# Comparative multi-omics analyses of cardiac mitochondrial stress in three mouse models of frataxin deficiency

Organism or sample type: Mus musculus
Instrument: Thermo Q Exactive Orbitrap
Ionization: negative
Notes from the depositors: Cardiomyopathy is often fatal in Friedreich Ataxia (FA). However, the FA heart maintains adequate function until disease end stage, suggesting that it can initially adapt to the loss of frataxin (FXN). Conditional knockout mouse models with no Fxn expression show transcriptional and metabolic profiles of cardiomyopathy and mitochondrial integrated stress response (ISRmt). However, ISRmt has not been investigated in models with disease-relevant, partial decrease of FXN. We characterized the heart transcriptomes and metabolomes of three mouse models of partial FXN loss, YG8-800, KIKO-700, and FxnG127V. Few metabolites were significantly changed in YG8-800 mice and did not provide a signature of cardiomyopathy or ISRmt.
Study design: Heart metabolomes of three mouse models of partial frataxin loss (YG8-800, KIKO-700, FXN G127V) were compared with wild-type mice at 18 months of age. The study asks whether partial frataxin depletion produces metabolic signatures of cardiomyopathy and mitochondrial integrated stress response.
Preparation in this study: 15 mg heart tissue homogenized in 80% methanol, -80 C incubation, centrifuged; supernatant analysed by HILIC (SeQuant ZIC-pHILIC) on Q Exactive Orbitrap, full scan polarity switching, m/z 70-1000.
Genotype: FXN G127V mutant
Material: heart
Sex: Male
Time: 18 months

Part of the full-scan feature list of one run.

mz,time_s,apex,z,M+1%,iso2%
320.042,146,9.3e4,-,-,-
211.134,146,5.5e4,-,-,-
121.041,146,3.0e4,-,-,-
496.274,146,2.3e4,-,-,-
260.096,146,1.8e4,-,-,-
148.999,146,1.2e4,-,-,-
185.118,147,5.2e4,-,-,-
169.123,147,3.2e4,-,-,-
150.886,147,1.3e4,-,-,-
82.030,147,1.1e4,-,-,-
83.014,147,1.1e4,-,-,-
167.107,149,4.1e4,-,-,-
183.066,149,1.5e4,-,-,-
215.129,149,1.4e4,-,-,-
171.077,149,1.4e4,-,-,-
154.037,149,1.4e4,-,-,-
239.067,149,1.3e4,-,-,-
109.008,150,4.2e4,-,-,-
177.048,150,2.1e4,-,-,-
151.021,150,1.6e4,-,-,-
125.900,150,1.5e4,-,-,-
120.045,150,1.2e4,-,-,-
154.022,150,1.2e4,-,-,-
321.044,151,3.8e4,-,-,-
170.011,151,1.5e4,-,-,-
166.062,151,1.3e4,-,-,-
148.023,151,1.1e4,-,-,-
140.018,151,1.1e4,-,-,-
144.045,153,7.1e4,-,-,-
173.118,153,5.2e4,-,-,-
251.088,153,2.6e4,-,-,-
119.025,153,1.6e4,-,-,-
138.028,153,1.5e4,-,-,-
187.072,153,1.0e4,-,-,-
253.144,154,2.4e4,-,-,-
150.044,154,2.0e4,-,-,-
220.948,154,1.6e4,-,-,-
269.249,154,1.6e4,-,-,-
184.938,155,2.6e4,-,-,-
315.196,155,2.4e4,-,-,-
156.965,155,1.7e4,-,-,-
100.012,155,1.5e4,-,-,-
195.030,155,1.5e4,-,-,-
110.044,155,1.4e4,-,-,-
106.041,157,1.3e4,-,-,-
225.040,157,1.2e4,-,-,-
167.021,158,2.3e4,-,-,-
201.113,159,7.7e4,-,-,-
185.045,159,2.1e4,-,-,-
291.027,159,1.5e4,-,-,-
162.982,159,1.2e4,-,-,-
145.025,159,1.2e4,-,-,-
155.108,160,3.4e4,-,-,-
329.190,160,2.7e4,-,-,-
244.065,160,1.8e4,-,-,-
177.092,160,1.7e4,-,-,-
195.077,160,1.3e4,-,-,-
205.035,160,1.1e4,-,-,-
128.031,162,1.9e4,-,-,-
121.041,163,2.9e4,-,-,-
497.167,163,1.7e4,-,-,-
444.296,163,1.5e4,-,-,-
173.009,163,1.1e4,-,-,-
248.080,164,1.0e5,2,28,-
271.985,164,3.9e4,-,-,-
140.072,164,1.6e4,-,-,-
138.039,164,1.4e4,-,-,-
135.003,164,1.2e4,-,-,-
183.004,166,1.8e4,-,-,-
202.091,166,1.7e4,-,-,-
395.089,166,1.6e4,-,-,-
164.046,166,1.3e4,-,-,-
156.049,166,9.8e3,-,-,-
222.937,167,1.6e4,-,-,-
109.006,168,1.0e5,-,-,-
150.001,168,7.8e4,-,-,-
198.077,168,1.5e4,-,-,-
183.077,168,1.4e4,-,-,-
151.020,168,1.4e4,-,-,-
173.057,168,1.2e4,-,-,-
160.999,168,1.0e4,-,-,-
149.988,170,8.9e4,-,-,-
214.988,170,4.9e4,-,-,-
242.007,170,4.4e4,-,-,-
128.030,170,2.4e4,-,-,-
104.043,170,1.7e4,-,-,-
125.061,170,1.5e4,-,-,-
145.999,170,1.3e4,-,-,-
136.052,170,1.3e4,-,-,-
131.967,170,1.2e4,-,-,-
140.018,170,1.2e4,-,-,-
176.057,170,1.0e4,-,-,-
157.014,171,1.5e4,-,-,-
92.928,172,5.3e4,-,-,-
236.096,172,2.8e4,-,-,-
163.076,172,2.1e4,-,-,-
253.144,174,2.3e4,-,-,-
127.034,174,1.9e4,-,-,-
150.004,174,1.8e4,-,-,-
144.992,175,4.0e4,-,-,-
